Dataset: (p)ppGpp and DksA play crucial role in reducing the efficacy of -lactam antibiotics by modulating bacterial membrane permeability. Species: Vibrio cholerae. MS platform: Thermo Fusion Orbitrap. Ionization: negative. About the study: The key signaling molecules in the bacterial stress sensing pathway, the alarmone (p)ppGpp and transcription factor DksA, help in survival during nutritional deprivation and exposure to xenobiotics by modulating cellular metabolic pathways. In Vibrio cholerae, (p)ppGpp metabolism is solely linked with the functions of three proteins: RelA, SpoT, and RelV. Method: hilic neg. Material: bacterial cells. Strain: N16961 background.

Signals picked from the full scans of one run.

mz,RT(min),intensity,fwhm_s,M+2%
415.9423,3.57,9.5e3,32,-
832.8822,3.57,8.5e3,25,-
839.2121,3.57,7.4e3,19,-
879.1454,3.57,6.9e3,18,-
798.9033,3.57,5.9e3,23,-
588.8460,3.57,5.1e3,11,-
720.9754,3.60,3.1e4,25,-
803.2357,3.60,1.7e4,21,-
671.0878,3.60,1.7e4,25,-
344.0067,3.60,1.6e4,28,-
265.9158,3.60,1.5e4,14,-
512.9158,3.60,1.2e4,28,-
447.0538,3.60,6.0e3,18,-
342.0095,3.63,3.9e4,30,-
877.1682,3.63,3.6e4,25,-
366.0539,3.63,3.4e4,27,-
352.0384,3.63,2.6e4,28,-
631.0690,3.63,2.3e4,25,-
648.0462,3.63,1.7e4,25,-
267.0182,3.63,1.6e4,11,-
684.0233,3.63,1.4e4,25,-
598.1504,3.63,1.0e4,21,-
532.9737,3.63,1.0e4,27,-
267.0326,3.63,9.1e3,11,-
188.0928,3.63,8.8e3,9,-
648.0642,3.63,8.5e3,25,-
633.0660,3.63,7.9e3,23,-
745.0202,3.63,7.4e3,21,-
524.9424,3.63,6.4e3,27,-
710.0385,3.63,6.0e3,23,-
350.0801,3.63,5.9e3,21,-
546.9891,3.63,5.1e3,18,-
133.0154,3.66,3.8e4,7,-
368.0252,3.66,2.4e4,30,-
498.9002,3.66,1.1e4,30,-
380.9774,3.66,1.0e4,32,-
492.0557,3.66,9.0e3,12,-
742.9757,3.66,7.5e3,25,-
267.0282,3.66,6.9e3,25,-
780.9316,3.66,6.1e3,23,-
342.0033,3.66,5.7e3,23,-
231.1351,3.69,5.0e4,12,-
258.1463,3.69,2.8e4,25,-
456.0792,3.69,1.2e4,12,-
418.1232,3.69,9.4e3,11,-
603.9447,3.69,6.6e3,7,-
515.8902,3.69,5.7e3,28,-
282.0846,3.69,5.6e3,25,-
217.1194,3.69,4.8e3,21,-
567.9855,3.72,1.9e4,11,-
603.9623,3.72,1.3e4,11,-
601.9654,3.72,1.1e4,12,-
500.8975,3.72,1.0e4,30,-
528.0323,3.72,1.0e4,11,-
641.9178,3.72,9.8e3,11,-
434.9415,3.72,7.8e3,28,-
530.0297,3.72,6.4e3,9,-
108.0203,3.72,5.2e3,21,-
302.1723,3.72,5.1e3,19,-
565.9884,3.75,1.8e4,11,-
530.0118,3.75,1.3e4,9,-
639.9207,3.75,7.9e3,11,-
348.0540,3.75,6.8e3,25,-
600.7779,3.75,6.5e3,12,-
674.7108,3.75,6.4e3,9,-
227.0050,3.75,6.2e3,103,-
102.0640,3.75,5.3e3,34,-
209.0126,3.75,5.3e3,14,-
124.0402,3.75,5.0e3,35,-
624.7571,3.75,4.9e3,16,-
164.8382,3.78,7.7e3,51,-
173.0567,3.78,7.0e3,16,-
187.0975,3.81,3.8e4,11,-
296.1002,3.81,3.2e4,28,-
319.9073,3.81,2.2e4,19,-
127.0399,3.81,1.3e4,34,-
336.1586,3.81,1.2e4,9,-
161.0454,3.81,1.2e4,16,-
321.9044,3.81,8.4e3,19,-
317.9649,3.81,8.4e3,18,-
373.8372,3.81,8.4e3,16,-
350.0511,3.81,7.2e3,21,-
418.3259,3.81,5.9e3,12,-
141.0555,3.81,5.0e3,25,-
133.0154,3.84,5.8e4,18,-
157.1233,3.84,5.0e4,112,-
248.0193,3.84,1.8e4,21,-
151.0389,3.84,1.6e4,21,-
208.0008,3.84,1.4e4,18,-
281.9335,3.84,1.4e4,19,-
371.8401,3.84,7.5e3,16,-
332.0772,3.84,7.1e3,11,-
232.0453,3.84,6.9e3,11,-
224.1657,3.84,6.5e3,57,-
95.0249,3.84,6.5e3,149,-
324.9138,3.84,5.6e3,55,-
689.5705,3.84,5.5e3,11,-
196.0476,3.84,5.2e3,11,-
483.7465,3.84,5.1e3,11,-
335.8813,3.87,4.9e4,19,-
297.9074,3.87,4.6e4,18,-
234.0036,3.87,3.0e4,19,-
259.9516,3.87,2.8e4,16,-
337.8786,3.87,2.0e4,19,-
288.1567,3.87,9.8e3,14,-
301.9021,3.87,9.1e3,18,-
283.9306,3.87,9.0e3,18,-
139.9754,3.87,8.3e3,126,-
631.6117,3.87,6.8e3,9,-
560.8635,3.87,6.7e3,14,-
155.0097,3.87,5.7e3,46,-
392.1830,3.87,5.3e3,21,-
360.9031,3.87,5.2e3,12,-
333.8841,3.89,4.9e4,18,-
223.9747,3.89,4.7e4,19,36
299.9046,3.89,3.4e4,18,-
317.9101,3.89,2.2e4,19,-
261.9486,3.89,2.1e4,16,-
307.9363,3.89,1.9e4,18,-
243.9776,3.89,1.7e4,14,-
182.0319,3.89,1.0e4,19,-
213.0378,3.89,8.7e3,12,-
218.0296,3.89,8.4e3,18,-
447.7700,3.89,7.9e3,16,-
309.9336,3.89,7.9e3,12,-
707.5416,3.89,7.7e3,14,-
358.1986,3.89,7.6e3,23,-
633.6089,3.89,7.5e3,9,-
375.8346,3.89,6.2e3,9,-
408.9466,3.89,6.0e3,71,-
449.7672,3.89,5.9e3,11,-
301.9362,3.89,5.9e3,14,-
207.1391,3.89,5.5e3,21,-
182.0571,3.89,5.2e3,9,-
181.0479,3.92,1.7e4,23,-
329.1527,3.92,1.3e4,55,-
245.9746,3.92,1.3e4,18,-
357.7188,3.92,1.0e4,46,-
180.0162,3.92,9.4e3,21,-
208.0477,3.92,9.4e3,21,-
304.0634,3.92,8.7e3,23,-
171.0298,3.92,7.8e3,23,-
521.7023,3.92,7.1e3,12,-
208.9346,3.92,7.1e3,41,-
691.5675,3.92,7.0e3,12,-
158.9117,3.92,6.7e3,67,-
343.7421,3.92,6.5e3,57,-
114.0559,3.92,6.4e3,57,-
213.1496,3.92,5.7e3,35,-
331.9808,3.92,5.6e3,16,-
693.5650,3.92,5.3e3,11,-
135.9208,3.95,5.3e4,16,-
302.0663,3.95,2.5e4,25,-
266.7961,3.95,1.4e4,43,-
283.7862,3.95,9.3e3,48,-
310.8982,3.95,7.5e3,48,-
352.7547,3.95,7.4e3,37,-
209.8536,3.95,7.2e3,41,-
134.9433,3.98,1.9e4,50,-
162.9398,3.98,1.6e4,44,-
267.0929,3.98,1.1e4,16,-
182.9300,3.98,8.0e3,30,-
302.8668,3.98,7.7e3,41,-
154.0369,3.98,7.5e3,55,-
242.0436,3.98,7.4e3,18,-
136.9967,3.98,6.8e3,117,-
710.3493,3.98,6.6e3,37,-
462.5910,3.98,5.8e3,37,-
120.9287,3.98,5.5e3,46,-
287.7808,3.98,5.2e3,30,-
260.7615,4.01,4.1e4,48,-
211.0013,4.01,1.7e4,9,-
672.4102,4.01,8.4e3,43,-
326.1879,4.01,8.3e3,119,-
173.0042,4.01,7.4e3,43,-
762.3165,4.01,7.2e3,37,-
155.9110,4.01,7.0e3,34,-
85.0041,4.01,6.0e3,30,-
974.1319,4.01,5.6e3,34,-
254.9681,4.01,5.3e3,66,-
202.8922,4.01,5.1e3,25,-
184.8314,4.04,3.4e4,50,-
146.9658,4.04,3.1e4,37,-
480.5622,4.04,2.6e4,44,-
242.7903,4.04,2.3e4,48,-
164.8394,4.04,2.2e4,34,-
410.6242,4.04,1.7e4,46,-
262.7588,4.04,1.4e4,51,-
361.7134,4.04,9.3e3,50,-
166.8361,4.04,9.2e3,16,-
114.9339,4.04,8.6e3,41,-
338.6890,4.04,7.9e3,55,-
412.6215,4.04,7.5e3,41,-
341.7449,4.04,6.4e3,41,-
242.2208,4.04,5.6e3,44,-
263.8896,4.04,5.6e3,30,-
502.6567,4.04,5.3e3,14,-
216.9078,4.04,5.2e3,32,-
180.0526,4.04,5.1e3,18,-
119.9468,4.07,4.8e4,44,-
408.6269,4.07,3.4e4,44,-
243.0817,4.07,3.3e4,25,-
336.6916,4.07,2.6e4,48,-
102.9567,4.07,2.5e4,46,-
162.8422,4.07,2.3e4,32,-
466.5851,4.07,1.9e4,44,-
540.5178,4.07,1.8e4,43,-
392.6527,4.07,1.5e4,44,-
632.4220,4.07,1.5e4,41,-
327.0949,4.07,1.2e4,11,-
366.7704,4.07,1.1e4,41,-
285.7834,4.07,1.1e4,44,-
250.9732,4.07,1.0e4,34,-
104.9537,4.07,1.0e4,46,-
394.6500,4.07,9.3e3,62,-
780.2871,4.07,8.2e3,37,-
433.6487,4.07,7.8e3,44,-
351.9877,4.07,7.3e3,19,-
108.0215,4.07,7.0e3,122,-
353.9849,4.07,6.6e3,18,-
169.8771,4.07,6.5e3,105,-
344.7232,4.07,6.4e3,35,-
234.9992,4.07,6.0e3,19,-
298.7520,4.07,5.9e3,28,-
500.6594,4.07,5.5e3,37,-
209.9490,4.07,5.2e3,11,-
112.8959,4.10,3.6e4,48,-
406.6296,4.10,2.9e4,44,-
171.1390,4.10,2.6e4,220,-
268.7932,4.10,1.6e4,39,-
630.4247,4.10,1.5e4,44,-
614.4508,4.10,1.5e4,41,-
276.8249,4.10,1.5e4,43,-
468.5825,4.10,1.4e4,43,-
300.8693,4.10,1.4e4,43,-
130.9573,4.10,1.4e4,48,-
244.7875,4.10,1.2e4,46,-
702.3602,4.10,1.2e4,32,-
986.1113,4.10,1.2e4,37,-
988.1084,4.10,1.2e4,43,-
509.5784,4.10,1.1e4,32,-
524.5441,4.10,8.5e3,30,-
970.1375,4.10,8.4e3,37,-
382.8864,4.10,7.0e3,133,-
145.9496,4.10,6.9e3,37,-
158.1266,4.10,6.2e3,156,-
507.2211,4.10,5.5e3,14,-
389.9436,4.10,5.2e3,14,-
253.8270,4.10,5.1e3,25,-
748.3400,4.10,5.0e3,28,-
173.0819,4.13,3.1e4,12,-
139.0229,4.13,2.9e4,197,-
93.0456,4.13,2.3e4,11,-
121.9439,4.13,1.9e4,41,-
404.6324,4.13,1.5e4,46,-
616.4480,4.13,1.3e4,43,-
109.0406,4.13,1.3e4,89,-
486.5541,4.13,1.2e4,43,-
478.5651,4.13,1.1e4,43,-
278.8221,4.13,1.0e4,44,-
168.8575,4.13,9.8e3,44,-
507.5812,4.13,9.2e3,43,-
126.0171,4.13,9.0e3,73,-
213.8799,4.13,8.4e3,43,-
261.8926,4.13,8.3e3,51,-
992.1028,4.13,7.3e3,39,-
160.9354,4.13,5.6e3,27,-
411.9435,4.13,5.5e3,11,-
157.9081,4.13,5.3e3,18,-
312.7338,4.13,5.1e3,27,-
575.7831,4.13,4.9e3,12,-
189.8614,4.13,4.9e3,18,-
182.8345,4.16,3.5e4,46,-
269.0548,4.16,2.8e4,25,-
120.9276,4.16,2.6e4,50,-
110.8999,4.16,2.1e4,50,-
240.7933,4.16,1.9e4,48,-
137.9178,4.16,1.8e4,48,-
233.0780,4.16,1.1e4,23,-
342.7259,4.16,1.1e4,44,-
305.0741,4.16,1.0e4,23,-
178.0437,4.16,9.7e3,37,-
429.9147,4.16,8.2e3,19,-
118.9693,4.16,7.9e3,43,-
314.7310,4.16,7.6e3,41,-
274.8667,4.16,7.4e3,21,-
374.8020,4.16,7.3e3,41,-
166.8348,4.16,7.0e3,35,-
376.7993,4.16,6.7e3,37,-
160.9113,4.16,6.0e3,66,-
799.5777,4.16,5.6e3,14,-
243.0277,4.16,5.5e3,35,-
226.9366,4.16,5.5e3,46,-
238.8011,4.16,5.3e3,35,-
409.9464,4.16,5.2e3,12,-
100.9334,4.16,4.9e3,30,-
94.9249,4.19,5.7e4,46,-
330.6998,4.19,4.4e4,48,-
482.5595,4.19,3.2e4,44,-
259.8163,4.19,2.3e4,48,-
554.4948,4.19,1.8e4,41,-
464.5876,4.19,1.7e4,34,-
706.3547,4.19,1.7e4,43,-
688.3835,4.19,1.5e4,44,-
271.0518,4.19,1.1e4,23,-
628.4276,4.19,1.0e4,43,-
282.8089,4.19,8.1e3,46,-
314.8850,4.19,7.7e3,35,-
600.4746,4.19,6.5e3,41,-
356.7415,4.19,5.8e3,35,-
202.9604,4.19,5.7e3,35,-
357.2146,4.19,5.4e3,7,-
216.0879,4.19,5.4e3,12,-
375.2754,4.19,5.0e3,41,-
296.0737,4.19,4.9e3,21,-
141.0556,4.19,4.8e3,19,-
316.7230,4.22,3.9e4,48,-
288.0839,4.22,3.0e4,27,-
427.9175,4.22,1.7e4,23,-
390.6553,4.22,1.6e4,44,-
485.2733,4.22,1.1e4,11,-
618.4453,4.22,1.0e4,34,-
286.8537,4.22,8.7e3,46,-
280.8117,4.22,7.9e3,41,-
364.7731,4.22,7.9e3,41,-
984.1140,4.22,7.8e3,39,-
340.7286,4.22,7.2e3,39,-
782.2846,4.22,6.9e3,32,-
348.9254,4.22,6.5e3,74,-
118.0409,4.22,6.2e3,126,-
326.7520,4.22,5.3e3,25,-
354.7444,4.22,5.0e3,23,-
318.7202,4.25,2.9e4,62,-
425.9203,4.25,1.5e4,25,-
290.8405,4.25,1.3e4,46,-
186.8285,4.25,1.1e4,51,-
634.4193,4.25,1.1e4,46,-
612.4537,4.25,1.0e4,41,-
306.0581,4.25,8.8e3,18,-
166.8605,4.25,8.7e3,48,-
972.1344,4.25,8.2e3,28,-
127.0147,4.25,8.1e3,41,-
343.1988,4.25,7.6e3,9,-
122.0327,4.25,7.5e3,158,-
270.7906,4.25,6.8e3,34,-
244.9824,4.25,6.6e3,120,-
766.3108,4.25,6.3e3,35,-
221.8425,4.25,5.7e3,41,-
350.7575,4.25,5.6e3,32,-
526.5414,4.25,5.1e3,32,-
350.7965,4.25,5.0e3,39,-
501.8502,4.25,5.0e3,16,-
302.0995,4.28,3.0e4,23,-
708.3519,4.28,1.3e4,43,-
219.9785,4.28,1.1e4,9,-
279.2331,4.28,1.0e4,177,-
990.1060,4.28,1.0e4,41,-
686.3866,4.28,9.4e3,50,-
234.1582,4.28,9.0e3,114,-
384.8308,4.28,7.8e3,30,-
185.0567,4.28,7.3e3,11,-
187.0379,4.28,6.9e3,16,-
284.8953,4.28,6.7e3,43,-
567.5374,4.28,6.1e3,23,-
151.0399,4.28,6.0e3,48,-
241.1810,4.28,6.0e3,18,-
256.8221,4.28,5.5e3,21,-
316.7283,4.28,5.4e3,14,-
581.5140,4.28,5.4e3,30,-
223.0241,4.28,5.3e3,16,-
491.6075,4.28,5.2e3,35,-
143.9155,4.28,5.0e3,34,-
450.6114,4.28,5.0e3,32,-
292.8378,4.31,1.3e4,44,-
96.9219,4.31,1.1e4,48,-
187.0473,4.31,1.1e4,16,-
312.1722,4.31,1.0e4,140,-
289.0001,4.31,7.4e3,9,-
232.0592,4.31,5.2e3,27,-
256.7672,4.34,5.4e4,48,-
484.5568,4.34,2.2e4,44,-
556.4921,4.34,2.2e4,44,-
690.3807,4.34,1.8e4,41,-
558.4894,4.34,1.8e4,41,-
246.0732,4.34,1.7e4,23,-
704.3575,4.34,1.6e4,39,-
359.7160,4.34,1.4e4,53,-
538.5206,4.34,1.3e4,43,-
674.4068,4.34,1.1e4,28,-
417.1015,4.34,1.0e4,16,-
340.0723,4.34,8.9e3,11,-
288.1567,4.34,8.8e3,34,-
388.6582,4.34,7.4e3,39,-
676.4044,4.34,7.3e3,43,-
694.3752,4.34,7.1e3,34,-
598.4773,4.34,6.8e3,34,-
435.6460,4.34,6.0e3,43,-
636.4168,4.34,5.7e3,32,-
583.5112,4.34,5.3e3,30,-
390.0825,4.37,4.4e4,23,30
